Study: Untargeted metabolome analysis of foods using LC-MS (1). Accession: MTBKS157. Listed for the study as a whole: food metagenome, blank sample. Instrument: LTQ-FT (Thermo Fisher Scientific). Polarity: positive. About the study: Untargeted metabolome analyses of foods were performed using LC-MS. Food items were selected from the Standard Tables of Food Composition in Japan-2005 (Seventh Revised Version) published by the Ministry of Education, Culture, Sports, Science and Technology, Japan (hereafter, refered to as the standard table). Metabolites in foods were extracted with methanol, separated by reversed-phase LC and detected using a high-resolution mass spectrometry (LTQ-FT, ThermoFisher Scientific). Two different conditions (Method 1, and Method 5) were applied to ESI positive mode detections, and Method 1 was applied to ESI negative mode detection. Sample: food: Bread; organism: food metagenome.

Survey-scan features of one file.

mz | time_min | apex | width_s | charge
643.611 | 39.15 | 4.9e5 | 11 | 1
1030.559 | 39.21 | 5.0e5 | 11 | 3
773.421 | 39.21 | 1.2e5 | 10 | 2
565.156 | 39.34 | 1.4e5 | 15 | 1
638.724 | 39.37 | 1.4e5 | 11 | -
604.998 | 40.37 | 2.0e5 | 12 | 3
454.234 | 40.54 | 2.2e5 | 18 | 1
569.976 | 41.47 | 3.9e5 | 12 | 3
584.330 | 41.71 | 3.2e5 | 12 | 2
564.557 | 42.13 | 2.1e5 | 11 | -
564.306 | 42.16 | 2.4e5 | 9 | 2
729.891 | 42.27 | 9.3e5 | 13 | 2
632.857 | 42.31 | 4.0e5 | 15 | 2
859.446 | 42.37 | 2.3e5 | 16 | 2
700.393 | 42.61 | 3.2e5 | 10 | -
700.143 | 42.61 | 1.6e5 | 12 | 2
778.417 | 42.73 | 1.6e6 | 14 | 2
519.281 | 42.73 | 1.2e5 | 14 | 3
828.944 | 43.15 | 2.2e5 | 12 | 2
468.250 | 43.38 | 5.7e5 | 15 | 1
498.261 | 43.79 | 2.3e5 | 16 | 1
688.426 | 44.03 | 2.1e5 | 13 | 1
1084.383 | 44.10 | 1.2e5 | 13 | -
1310.665 | 45.02 | 1.4e5 | 8 | -
1258.598 | 45.02 | 1.3e5 | 19 | -
1310.873 | 45.06 | 1.7e5 | 19 | -
1498.027 | 45.06 | 1.7e5 | 12 | -
1209.878 | 45.06 | 1.2e5 | 12 | -
1310.952 | 45.09 | 2.3e5 | 16 | -
1367.856 | 45.09 | 1.9e5 | 10 | -
1258.318 | 45.09 | 1.9e5 | 16 | -
1498.082 | 45.09 | 1.9e5 | 33 | -
1429.487 | 45.09 | 1.6e5 | 12 | -
1497.607 | 45.09 | 1.5e5 | 21 | -
1209.953 | 45.09 | 1.3e5 | 16 | -
1497.893 | 45.13 | 2.8e5 | 16 | -
1310.576 | 45.13 | 2.0e5 | 14 | -
1367.403 | 45.13 | 1.9e5 | 15 | -
1310.491 | 45.13 | 1.5e5 | 23 | -
1498.274 | 45.13 | 1.4e5 | 21 | -
1497.705 | 45.16 | 2.2e5 | 18 | -
1258.515 | 45.16 | 1.6e5 | 18 | -
993.053 | 45.20 | 2.9e5 | 16 | 2
1367.525 | 45.20 | 2.3e5 | 19 | -
1310.702 | 45.20 | 2.2e5 | 21 | -
992.552 | 45.20 | 1.3e5 | 16 | -
992.803 | 45.23 | 2.7e5 | 14 | 2
1258.434 | 45.23 | 1.8e5 | 23 | -
1310.788 | 45.23 | 1.3e5 | 14 | -
1429.725 | 45.26 | 3.3e5 | 10 | -
1367.594 | 45.30 | 2.5e5 | 18 | -
1384.701 | 45.30 | 1.7e5 | 14 | -
834.960 | 45.33 | 2.5e5 | 12 | 2
1282.310 | 45.33 | 2.1e5 | 18 | -
1310.825 | 45.33 | 1.7e5 | 18 | -
1245.594 | 45.33 | 1.5e5 | 12 | -
690.545 | 45.33 | 1.5e5 | 20 | -
613.821 | 45.33 | 1.4e5 | 20 | -
1429.939 | 45.36 | 1.9e5 | 16 | -
1310.915 | 45.36 | 1.8e5 | 20 | -
1442.393 | 45.36 | 1.8e5 | 10 | -
1245.260 | 45.36 | 1.6e5 | 10 | -
1367.688 | 45.40 | 2.8e5 | 24 | -
1258.273 | 45.40 | 1.4e5 | 10 | -
1258.154 | 45.40 | 1.3e5 | 26 | -
1384.653 | 45.46 | 1.4e5 | 22 | -
1384.818 | 45.46 | 1.3e5 | 18 | -
1367.725 | 45.49 | 1.8e5 | 18 | -
1442.472 | 45.53 | 1.6e5 | 16 | -
690.564 | 45.56 | 1.5e5 | 12 | -
1307.543 | 45.66 | 2.5e5 | 13 | -
690.555 | 45.69 | 1.7e5 | 36 | -
613.831 | 45.69 | 1.7e5 | 38 | -
789.206 | 45.69 | 1.3e5 | 30 | -
1359.825 | 45.72 | 1.5e5 | 10 | -
1497.887 | 45.72 | 1.3e5 | 21 | -
1477.924 | 45.76 | 1.7e5 | 18 | -
1411.287 | 45.76 | 1.2e5 | 26 | -
1340.336 | 45.79 | 1.6e5 | 16 | -
613.811 | 45.82 | 1.7e5 | 23 | -
1416.626 | 45.82 | 1.5e5 | 12 | -
1477.869 | 45.86 | 2.8e5 | 8 | -
1401.112 | 45.86 | 1.5e5 | 16 | -
1410.992 | 45.86 | 1.4e5 | 35 | -
1359.379 | 45.89 | 1.7e5 | 12 | -
1416.382 | 45.89 | 1.5e5 | 16 | -
1416.454 | 45.89 | 1.4e5 | 8 | -
1401.072 | 45.89 | 1.4e5 | 23 | -
1467.648 | 45.92 | 1.8e5 | 20 | -
789.182 | 45.96 | 1.3e5 | 37 | -
1416.335 | 45.99 | 1.2e5 | 14 | -
1400.980 | 46.05 | 1.3e5 | 13 | -
690.545 | 46.08 | 1.6e5 | 13 | -
613.834 | 46.14 | 1.7e5 | 25 | -
1314.901 | 46.18 | 1.6e5 | 10 | -
1374.032 | 46.21 | 1.7e5 | 17 | -
1436.542 | 46.24 | 3.2e5 | 19 | -
1317.081 | 46.24 | 2.8e5 | 12 | -
1430.807 | 46.24 | 1.9e5 | 23 | -
1264.552 | 46.24 | 1.4e5 | 16 | -
1434.125 | 46.24 | 1.3e5 | 15 | -
1436.679 | 46.28 | 3.4e5 | 12 | -
1498.984 | 46.28 | 1.4e5 | 12 | -
1264.437 | 46.31 | 2.5e5 | 17 | -
1436.396 | 46.31 | 2.0e5 | 17 | 3
1381.123 | 46.31 | 1.4e5 | 24 | -
552.454 | 46.31 | 1.2e5 | 32 | -
1434.171 | 46.31 | 1.2e5 | 15 | -
1316.994 | 46.34 | 3.1e5 | 14 | -
1264.506 | 46.34 | 1.5e5 | 10 | -
1264.354 | 46.34 | 1.3e5 | 23 | -
1436.952 | 46.34 | 1.3e5 | 19 | -
1436.817 | 46.40 | 2.2e5 | 15 | 1
1437.171 | 46.40 | 1.8e5 | 21 | -
1453.645 | 46.40 | 1.2e5 | 22 | -
1317.166 | 46.40 | 1.2e5 | 21 | -
1264.312 | 46.44 | 2.0e5 | 21 | -
1285.876 | 46.47 | 1.9e5 | 18 | -
1392.659 | 46.57 | 1.2e5 | 14 | -
1416.748 | 46.64 | 1.3e5 | 14 | -
1392.987 | 46.76 | 1.3e5 | 16 | -
1178.482 | 46.99 | 1.3e5 | 15 | -
1178.558 | 47.02 | 2.3e5 | 11 | -
1276.566 | 47.05 | 3.4e5 | 9 | -
1332.017 | 47.05 | 2.6e5 | 9 | -
1225.658 | 47.05 | 1.6e5 | 19 | -
1134.832 | 47.05 | 1.3e5 | 13 | -
1225.581 | 47.08 | 2.2e5 | 6 | -
1392.704 | 47.08 | 1.9e5 | 29 | -
1276.484 | 47.08 | 1.7e5 | 15 | -
1225.459 | 47.08 | 1.4e5 | 15 | -
1453.730 | 47.08 | 1.3e5 | 23 | -
1387.566 | 47.12 | 3.0e5 | 23 | -
1220.935 | 47.12 | 2.5e5 | 17 | -
1276.772 | 47.12 | 1.9e5 | 9 | -
1332.185 | 47.12 | 1.6e5 | 11 | -
1458.737 | 47.12 | 1.6e5 | 19 | -
1387.205 | 47.15 | 6.0e5 | 10 | -
1387.418 | 47.15 | 4.6e5 | 21 | -
1221.019 | 47.15 | 2.2e5 | 21 | -
1174.014 | 47.15 | 2.0e5 | 15 | -
1394.880 | 47.15 | 2.0e5 | 19 | -
613.826 | 47.15 | 1.6e5 | 16 | -
789.193 | 47.15 | 1.2e5 | 19 | -
1271.767 | 47.18 | 4.2e5 | 14 | -
1271.847 | 47.18 | 3.7e5 | 12 | -
1326.976 | 47.18 | 3.7e5 | 19 | -
1272.055 | 47.18 | 2.9e5 | 13 | -
1271.682 | 47.18 | 2.9e5 | 14 | -
1453.580 | 47.18 | 2.8e5 | 12 | -
1271.932 | 47.18 | 2.8e5 | 10 | -
1225.498 | 47.18 | 2.6e5 | 13 | -
1453.397 | 47.18 | 2.6e5 | 17 | -
1453.018 | 47.18 | 2.4e5 | 10 | -
1326.841 | 47.18 | 1.9e5 | 19 | -
690.554 | 47.18 | 1.7e5 | 12 | -
1387.783 | 47.18 | 1.6e5 | 17 | -
1394.605 | 47.18 | 1.6e5 | 11 | -
1271.727 | 47.21 | 3.8e5 | 15 | -
1174.056 | 47.21 | 2.9e5 | 14 | -
1453.348 | 47.21 | 2.8e5 | 17 | -
1220.977 | 47.21 | 2.8e5 | 13 | -
1271.808 | 47.21 | 2.6e5 | 23 | -
1174.092 | 47.21 | 2.3e5 | 13 | -
1271.975 | 47.21 | 2.2e5 | 15 | -
1453.105 | 47.21 | 2.1e5 | 17 | -
1326.939 | 47.21 | 2.1e5 | 17 | -
1387.049 | 47.21 | 1.8e5 | 16 | -
1327.059 | 47.25 | 3.8e5 | 21 | -
1453.160 | 47.25 | 2.7e5 | 13 | -
1276.729 | 47.25 | 1.3e5 | 10 | -
1387.241 | 47.28 | 3.1e5 | 23 | -
1453.214 | 47.28 | 1.9e5 | 29 | -
891.502 | 47.31 | 2.8e5 | 12 | 2
1394.695 | 47.31 | 1.3e5 | 25 | -
1271.553 | 47.34 | 1.5e5 | 23 | -
690.540 | 47.34 | 1.4e5 | 15 | -
613.814 | 47.34 | 1.3e5 | 38 | -
1387.512 | 47.37 | 2.6e5 | 9 | -
1244.812 | 47.44 | 1.9e5 | 15 | 2
996.453 | 47.44 | 1.4e5 | 7 | -
690.526 | 47.44 | 1.4e5 | 27 | -
1327.105 | 47.47 | 1.5e5 | 27 | -
1326.797 | 47.50 | 1.8e5 | 23 | -
1459.012 | 47.56 | 1.3e5 | 15 | -
1395.147 | 47.59 | 3.2e5 | 14 | -
1395.489 | 47.59 | 2.6e5 | 12 | -
1271.677 | 47.59 | 1.4e5 | 12 | -
1283.778 | 47.63 | 2.7e5 | 14 | -
1337.267 | 47.63 | 2.0e5 | 22 | -
1458.517 | 47.66 | 1.8e5 | 16 | -
1337.342 | 47.66 | 1.6e5 | 10 | -
690.550 | 47.70 | 1.4e5 | 27 | -
1459.061 | 47.73 | 1.5e5 | 14 | -
1387.287 | 47.73 | 1.5e5 | 17 | -
613.824 | 47.73 | 1.4e5 | 27 | -
1304.877 | 47.79 | 2.8e5 | 11 | -
1429.089 | 47.79 | 2.4e5 | 17 | -
1429.007 | 47.79 | 2.2e5 | 12 | -
1304.701 | 47.79 | 2.1e5 | 23 | -
